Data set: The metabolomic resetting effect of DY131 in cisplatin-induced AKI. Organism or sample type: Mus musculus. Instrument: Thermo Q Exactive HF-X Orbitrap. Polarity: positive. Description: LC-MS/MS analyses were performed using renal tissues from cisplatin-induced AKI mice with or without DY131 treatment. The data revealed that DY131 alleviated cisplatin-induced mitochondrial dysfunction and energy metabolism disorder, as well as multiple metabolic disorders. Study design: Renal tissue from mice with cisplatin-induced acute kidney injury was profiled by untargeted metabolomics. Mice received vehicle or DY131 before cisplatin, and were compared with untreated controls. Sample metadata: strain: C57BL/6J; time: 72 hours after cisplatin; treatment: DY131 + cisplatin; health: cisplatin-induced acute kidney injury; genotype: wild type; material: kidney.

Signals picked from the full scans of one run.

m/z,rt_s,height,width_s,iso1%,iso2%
122.1,200,6.4e5,20,-,-
112.1,200,6.2e5,6,-,-
226.1,200,5.7e5,6,13,-
426.4,201,8.1e6,4,26,-
181.0,201,4.7e6,19,7,-
123.1,201,1.9e6,46,-,-
145.0,201,5.0e5,32,-,-
199.0,201,4.7e5,19,-,-
446.3,201,4.5e5,5,-,-
175.1,201,4.1e5,3,-,-
317.2,202,9.2e5,5,20,-
358.2,202,6.4e5,5,-,-
315.2,202,5.2e5,5,-,-
811.7,203,6.9e6,5,51,-
813.7,203,5.1e6,5,49,15
424.3,203,4.6e6,4,27,-
809.6,203,1.1e6,5,43,-
799.7,203,5.0e5,4,49,20
414.4,203,4.5e5,5,-,-
400.3,204,1.2e7,4,26,-
785.6,204,2.8e6,5,50,27
198.1,204,4.4e5,5,-,-
398.3,205,1.5e6,5,26,-
162.1,205,4.6e5,5,-,-
164.1,206,2.0e6,5,-,-
166.1,206,1.9e6,5,-,-
757.6,206,6.0e5,5,-,-
759.6,206,5.3e5,5,-,-
422.3,206,4.4e5,6,-,-
396.3,207,6.5e5,5,-,-
731.6,208,1.2e6,5,47,-
729.6,208,9.2e5,5,41,-
196.1,208,4.3e5,6,-,-
190.0,208,4.2e5,4,-,-
372.3,209,2.3e6,4,18,-
370.3,209,7.2e5,5,32,-
703.6,209,6.8e7,5,44,10
701.6,209,3.5e7,5,44,-
184.1,209,5.5e6,5,4,-
725.6,209,8.1e5,5,42,-
723.5,209,4.7e5,5,39,-
391.8,209,4.5e5,5,-,-
689.6,210,1.5e6,4,44,-
160.1,210,5.5e5,4,17,-
142.0,211,3.6e6,5,2,8
675.5,211,8.1e5,4,46,-
124.0,211,7.6e5,5,-,-
860.6,211,5.3e5,4,56,-
568.3,212,1.3e7,4,33,6
544.3,213,1.1e7,5,31,8
506.4,213,1.1e6,5,27,-
128.1,214,4.4e6,11,8,-
344.3,214,5.6e5,4,-,-
522.4,215,1.1e7,5,-,-
480.3,215,2.5e6,4,24,-
651.5,215,1.2e6,4,49,17
504.3,215,5.1e5,5,-,-
580.4,215,4.0e5,5,-,-
520.3,216,1.8e7,3,44,-
627.5,216,7.7e6,5,43,10
904.6,216,2.5e6,5,54,15
625.5,216,1.8e6,5,41,-
887.6,216,1.3e6,5,52,16
542.3,216,7.0e5,5,31,-
902.6,216,6.9e5,5,42,-
928.6,216,5.1e5,5,62,-
496.3,217,2.3e7,3,-,-
623.5,217,1.2e6,5,42,-
466.3,217,8.4e5,5,30,-
900.6,217,4.6e5,4,-,-
464.3,218,1.6e6,5,26,-
552.4,218,6.1e5,5,45,-
385.3,218,4.2e5,5,27,-
502.3,218,3.7e6,5,24,-
599.5,218,1.5e6,8,36,-
538.4,218,1.3e6,5,-,-
361.3,218,1.1e6,5,28,-
550.4,218,8.0e5,5,38,-
876.6,218,4.0e5,5,53,-
524.4,219,1.1e8,4,29,5
812.5,219,5.0e6,7,49,14
836.5,219,1.1e6,6,45,25
810.5,219,9.0e5,6,45,-
462.3,219,5.4e5,5,-,-
438.3,220,1.9e6,5,22,-
546.4,220,8.0e5,5,31,-
808.5,220,6.0e5,6,55,-
601.5,220,4.9e5,5,43,-
1047.7,220,4.0e5,4,-,-
522.4,221,1.5e7,4,26,-
784.5,221,1.8e6,7,42,19
603.5,221,6.5e5,7,38,-
510.4,222,3.9e6,4,28,-
1019.7,222,4.7e5,5,54,-
520.3,223,1.1e7,4,28,-
442.4,223,2.7e6,4,30,-
444.4,223,1.2e6,4,-,-
575.5,223,6.9e5,5,51,-
496.3,224,2.1e8,4,27,5
991.7,224,4.4e6,4,51,16
606.4,224,8.2e5,14,-,-
788.5,224,8.2e5,6,52,-
496.1,224,7.5e5,4,-,-
104.1,224,7.1e5,14,-,-
534.3,224,6.6e5,4,37,-
508.4,225,4.1e6,4,26,-
146.1,225,3.6e6,4,-,-
518.3,225,1.8e6,4,-,-
494.3,225,9.2e5,4,-,-
584.4,225,4.2e5,16,-,-
440.3,226,1.8e6,5,25,-
502.3,226,1.6e6,5,-,-
628.4,226,1.2e6,10,-,-
628.9,226,8.1e5,10,-,-
606.9,226,4.5e5,11,-,-
480.3,227,4.3e6,5,-,-
216.1,227,6.9e5,5,-,-
483.4,227,9.4e6,5,-,-
416.3,227,4.4e6,5,27,-
414.3,227,1.6e6,4,-,-
504.3,227,7.2e5,3,-,-
650.4,228,1.5e6,11,28,-
123.1,228,9.5e5,67,-,-
650.9,228,9.5e5,12,-,-
478.3,228,6.7e5,4,-,-
454.3,229,4.9e6,4,22,-
468.3,229,1.3e6,5,27,-
412.3,229,5.7e5,4,-,-
313.3,229,4.5e5,4,21,-
466.3,230,2.3e6,5,25,-
672.4,230,1.7e6,11,29,-
672.9,230,1.2e6,11,-,-
111.1,230,7.5e5,12,-,-
694.9,232,1.4e6,15,14,-
388.3,232,1.1e6,4,21,-
440.3,233,5.2e6,5,23,4
526.4,234,2.4e6,5,29,-
716.4,234,2.3e6,12,33,-
275.1,234,2.1e6,5,12,-
694.4,234,2.0e6,14,32,-
716.9,235,1.6e6,14,18,-
116.1,235,6.6e5,5,-,-
155.1,235,4.4e5,17,-,-
137.0,238,2.2e8,5,5,-
269.1,238,3.5e7,5,10,1
537.2,238,1.0e7,5,26,-
178.1,238,1.9e6,5,9,-
110.0,238,8.6e5,5,-,-
380.1,238,7.6e5,6,16,-
136.6,238,5.1e5,5,-,-
404.1,238,2.1e6,6,21,-
738.4,239,2.7e6,10,37,-
527.7,239,5.0e5,15,-,-
512.3,239,4.8e5,4,35,-
528.0,239,4.3e5,9,-,-
760.5,240,3.3e6,8,31,-
782.5,240,2.8e6,10,40,-
804.5,240,2.6e6,8,32,-
761.0,240,2.5e6,9,16,-
783.0,240,2.4e6,8,18,-
738.9,240,2.1e6,11,-,-
559.1,240,6.6e5,9,26,-
307.0,241,1.9e6,13,9,-
805.0,241,1.8e6,9,18,-
291.1,241,1.5e6,13,11,-
141.1,241,1.2e6,19,-,-
240.1,241,1.2e6,5,13,-
827.0,242,1.2e6,13,19,-
136.1,243,2.0e7,22,-,-
826.5,243,1.4e6,16,47,-
542.3,243,6.9e5,15,-,-
158.1,244,5.5e5,7,-,-
557.0,245,9.7e5,15,17,-
542.7,245,5.4e5,15,-,-
557.7,245,4.7e5,10,-,-
848.5,246,1.1e6,16,44,-
572.0,246,1.0e6,15,-,-
571.7,246,9.8e5,16,17,-
557.3,246,7.5e5,16,-,-
572.4,246,4.7e5,15,-,-
587.0,246,4.5e5,14,-,-
849.0,247,9.9e5,9,18,-
586.4,247,9.4e5,14,20,-
586.7,247,8.5e5,15,-,-
870.5,247,7.7e5,14,48,-
871.0,247,7.2e5,14,24,-
892.5,247,5.3e5,15,54,-
893.0,248,4.5e5,13,34,-
601.0,248,7.9e5,15,19,-
556.4,248,5.3e5,4,-,-
146.0,249,3.3e6,10,-,-
601.4,249,8.0e5,15,-,-
616.0,249,6.7e5,14,-,-
615.7,249,6.4e5,16,24,-
630.4,250,4.4e5,17,24,-
191.0,251,1.1e6,5,-,-
260.2,251,6.7e5,4,-,-
152.1,252,1.2e6,4,6,-
630.7,252,4.6e5,15,-,-
158.1,254,7.1e5,11,-,-
134.0,256,6.9e5,9,-,-
144.1,260,1.7e6,20,8,-
546.3,261,5.5e5,5,32,-
244.1,261,5.2e5,4,-,-
361.3,264,2.0e6,5,26,6
621.3,264,4.7e5,5,33,12
122.1,265,6.8e5,9,-,-
112.1,266,9.5e6,31,4,-
223.1,266,7.1e5,23,-,-
127.1,268,4.6e6,13,-,-
246.2,268,2.8e6,5,12,-
526.3,268,8.5e5,4,29,-
104.1,273,1.0e6,5,3,-
583.3,273,5.6e5,5,32,-
341.3,273,4.7e5,5,23,-
601.3,273,4.1e5,4,26,22
99.1,275,7.0e5,21,-,-
723.1,277,4.2e5,13,39,-
738.1,277,4.2e5,14,-,-
302.2,277,4.0e5,5,-,-
89.0,278,1.8e6,11,-,-
232.2,282,3.4e6,5,10,-
767.5,282,5.0e5,11,58,-
782.1,282,4.6e5,13,54,-
752.8,282,4.4e5,13,45,15
781.8,283,5.2e5,11,38,-
767.1,283,4.9e5,11,-,-
811.5,283,4.8e5,12,-,-
166.1,284,2.2e7,6,9,-
120.1,284,1.3e7,6,8,-
103.1,284,1.2e6,5,-,-
251.1,285,6.4e5,6,18,-
796.5,285,5.3e5,11,-,-
796.8,285,5.0e5,12,54,-
826.2,285,4.1e5,11,52,-
825.8,285,4.0e5,9,38,-
840.8,286,4.8e5,10,37,-
155.0,286,4.3e5,4,-,-
152.1,287,1.0e7,5,4,-
284.1,287,5.6e6,5,11,-
188.1,287,1.9e6,4,11,6
205.1,287,1.7e6,4,-,-
193.0,287,4.9e5,21,-,-
104.1,288,2.9e6,4,-,-
306.1,288,6.4e5,5,-,-
220.1,288,5.9e5,10,-,-
130.1,288,4.4e5,14,-,-
132.1,289,3.7e7,5,6,-
86.1,289,6.1e6,5,6,-
135.1,289,2.2e6,5,-,-
173.1,289,5.3e5,5,-,-
104.4,290,8.5e5,7,-,-
104.1,291,4.2e8,6,5,-
207.2,291,6.4e6,4,11,-
221.2,293,1.6e7,5,9,-
118.1,294,8.9e7,5,5,-
235.2,294,2.1e6,3,-,-
127.1,294,8.5e5,4,-,-
140.1,295,8.0e5,6,-,-
156.0,295,5.3e5,6,-,-
276.2,299,4.1e5,4,-,-
132.1,300,1.8e7,6,6,-
86.1,300,4.6e6,6,5,-
218.1,303,1.8e6,4,-,-
165.1,303,1.1e6,24,-,-
181.0,304,4.8e6,23,-,-
282.1,304,1.6e6,5,11,4
130.1,305,1.7e6,17,5,-
222.1,305,1.5e6,23,9,-
136.1,308,4.0e6,13,-,-
112.1,308,4.0e5,19,-,-
150.1,309,7.0e6,6,4,4
133.0,309,1.4e6,5,9,4
105.1,312,1.2e6,9,-,-
120.1,314,3.2e7,12,5,-
162.1,314,8.3e6,7,6,-
102.1,314,4.4e6,5,4,-
116.1,314,5.9e5,8,-,-
84.0,314,4.9e5,8,-,-
176.2,315,6.4e5,5,-,-
246.0,316,4.8e5,7,-,-
126.0,317,2.4e8,5,2,5
167.0,317,2.6e7,5,4,4
251.0,317,1.8e7,4,4,9
137.1,317,8.3e6,5,7,-
143.0,317,4.7e6,4,-,-
501.1,317,3.0e6,4,10,16
626.1,317,3.0e6,4,18,21
108.0,317,2.1e6,4,-,-
376.0,317,1.7e6,4,-,-
751.1,317,1.0e6,4,-,-
276.1,317,1.0e6,5,11,-
876.1,317,1.0e6,4,44,28
125.6,317,7.6e5,5,-,-
518.1,317,4.0e5,4,-,-
753.1,317,4.0e5,4,-,-
187.0,318,4.5e5,7,-,-
113.0,319,4.6e5,7,-,-
212.1,323,1.9e6,4,10,-
118.1,324,1.7e7,6,5,-
229.2,324,2.4e6,5,11,2
203.1,324,1.6e6,4,-,-
276.2,324,6.2e5,4,-,-
244.1,324,4.8e5,5,-,-
141.1,325,2.3e6,5,6,-
182.1,326,4.4e6,5,-,-
204.1,327,9.0e7,5,5,1
85.0,327,1.6e6,4,-,-
241.2,327,4.4e5,5,-,-
262.2,328,1.5e6,5,-,-
188.1,330,6.4e5,10,-,-
184.1,330,6.0e5,7,-,-
116.1,332,3.8e7,4,5,-
192.0,334,2.4e6,4,-,-
84.9,335,3.2e6,5,-,-
86.9,335,1.3e6,6,-,-
332.9,336,2.4e7,3,9,-
182.9,336,5.0e5,6,-,-
530.8,336,3.3e6,5,11,18
822.8,336,1.3e6,5,22,-
374.8,336,6.7e5,6,-,-
1018.7,336,4.6e5,6,-,-
136.9,337,8.5e7,6,2,15
234.9,337,4.6e7,5,5,20
332.9,337,3.6e7,4,6,27
176.9,337,1.9e7,8,-,-
528.8,337,7.6e6,5,10,-
430.9,337,7.3e6,5,8,-
626.8,337,6.9e6,5,12,-
628.8,337,3.5e6,5,-,-
432.9,337,2.4e6,5,-,-
290.9,337,2.1e6,6,4,26
724.8,337,1.9e6,5,14,-
372.8,337,1.5e6,6,-,-
666.8,337,1.2e6,5,13,-
336.9,337,1.1e6,5,-,-
726.8,337,1.0e6,5,20,21
824.8,337,9.0e5,5,-,-
764.7,337,8.8e5,5,26,-
470.8,337,8.6e5,6,-,-
920.8,337,7.2e5,4,-,-
630.8,337,7.1e5,5,-,-
862.7,337,6.8e5,5,31,-
668.8,337,6.7e5,5,-,-
238.9,337,6.3e5,6,-,-
864.7,337,6.3e5,5,-,-
568.8,337,6.2e5,5,-,-
922.8,337,6.1e5,4,-,-
766.7,337,6.1e5,5,-,-
960.7,337,5.3e5,4,36,-
140.9,337,4.8e5,6,-,-
486.8,337,4.8e5,5,-,-
962.7,337,4.6e5,5,25,-
434.9,337,4.3e5,5,-,-
94.9,338,6.5e6,9,-,-
178.9,338,4.0e6,7,-,-
96.9,338,9.1e5,9,-,-
102.1,341,1.0e6,12,4,-
286.1,341,7.4e5,5,14,-
248.1,343,2.0e7,4,12,1
120.1,344,5.9e6,12,4,-
222.1,344,4.8e5,32,-,-
218.1,345,2.0e6,4,9,-
181.0,346,1.4e6,28,-,-
204.1,346,9.8e5,7,-,-
118.1,346,5.3e5,29,-,-
130.1,347,6.7e5,29,-,-
205.1,349,1.0e6,5,9,-
230.1,350,8.3e5,5,10,4
151.1,351,4.5e6,4,5,1
76.1,351,4.1e6,5,3,-
85.1,352,2.7e6,5,-,-
160.2,352,1.3e6,4,6,-
245.1,353,4.8e6,5,9,4
283.1,353,1.3e6,5,9,11
184.1,353,1.3e6,5,8,21
201.1,353,7.5e5,5,7,-
148.0,354,4.0e5,13,-,-
200.1,354,3.9e5,4,-,-
187.1,355,7.8e5,5,8,-
126.1,357,1.8e6,8,-,-
109.1,357,4.3e5,8,-,-
160.1,359,4.6e5,14,-,-
110.0,364,2.9e6,4,16,-
198.1,364,7.1e5,6,-,-
260.1,366,7.5e5,4,-,-
174.1,366,4.8e5,11,-,-
90.1,368,1.3e7,4,3,-
265.1,368,2.0e6,5,-,-
247.1,368,1.8e6,3,-,-
122.1,368,1.2e6,4,-,-
144.0,368,5.6e5,4,-,-
132.1,369,1.6e8,5,4,3
263.1,369,4.7e6,3,-,-
114.1,369,1.1e6,5,10,-
285.0,369,5.2e5,9,-,-
136.0,370,2.4e7,3,-,-
307.1,370,2.6e6,3,-,-
170.0,370,8.5e5,7,-,-
154.1,370,6.1e7,4,4,-
